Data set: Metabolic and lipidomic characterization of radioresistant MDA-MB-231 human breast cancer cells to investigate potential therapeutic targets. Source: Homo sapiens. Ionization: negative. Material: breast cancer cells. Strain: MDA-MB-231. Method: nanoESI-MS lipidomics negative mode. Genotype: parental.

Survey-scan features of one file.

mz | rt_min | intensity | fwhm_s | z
835.2 | 0.14 | 2.8e3 | 1 | -
633.2 | 0.14 | 2.7e3 | 4 | -
757.6 | 0.14 | 2.4e3 | 1 | -
578.1 | 0.14 | 5.8e3 | 5 | -
863.6 | 0.14 | 5.8e3 | 8 | 1
593.6 | 0.14 | 4.7e3 | 1 | -
592.4 | 0.14 | 4.0e3 | 5 | -
582.0 | 0.14 | 4.0e3 | 2 | -
819.4 | 0.14 | 3.9e3 | 7 | -
630.2 | 0.14 | 2.9e3 | 9 | -
811.6 | 0.14 | 2.8e3 | 1 | -
612.9 | 0.14 | 4.4e3 | 2 | -
889.6 | 0.14 | 3.2e3 | 3 | 1
540.3 | 0.14 | 3.1e3 | 3 | -
1068.3 | 0.14 | 2.7e3 | 15 | -
718.6 | 0.14 | 4.5e3 | 5 | -
836.5 | 0.14 | 4.0e3 | 3 | -
580.2 | 0.14 | 3.7e3 | 6 | -
883.6 | 0.14 | 2.9e3 | 6 | -
1064.8 | 0.14 | 2.7e3 | 6 | -
806.9 | 0.15 | 3.8e3 | 3 | -
775.6 | 0.15 | 3.7e3 | 6 | -
597.9 | 0.15 | 3.0e3 | 3 | 1
632.4 | 0.15 | 3.0e3 | 7 | -
558.1 | 0.15 | 2.7e3 | 1 | -
838.5 | 0.15 | 2.5e3 | 11 | -
506.8 | 0.15 | 2.4e3 | 4 | -
810.7 | 0.15 | 3.0e3 | 2 | -
579.3 | 0.15 | 2.8e3 | 8 | -
774.5 | 0.15 | 2.5e3 | 5 | -
835.0 | 0.15 | 2.4e3 | 3 | -
787.7 | 0.15 | 5.2e3 | 1 | -
789.0 | 0.15 | 5.1e3 | 4 | -
818.5 | 0.15 | 4.9e3 | 10 | -
758.2 | 0.15 | 4.2e3 | 6 | -
836.5 | 0.15 | 3.6e3 | 3 | -
861.8 | 0.15 | 3.2e3 | 2 | -
614.3 | 0.15 | 3.1e3 | 5 | -
578.7 | 0.15 | 3.1e3 | 3 | -
510.5 | 0.15 | 3.0e3 | 1 | -
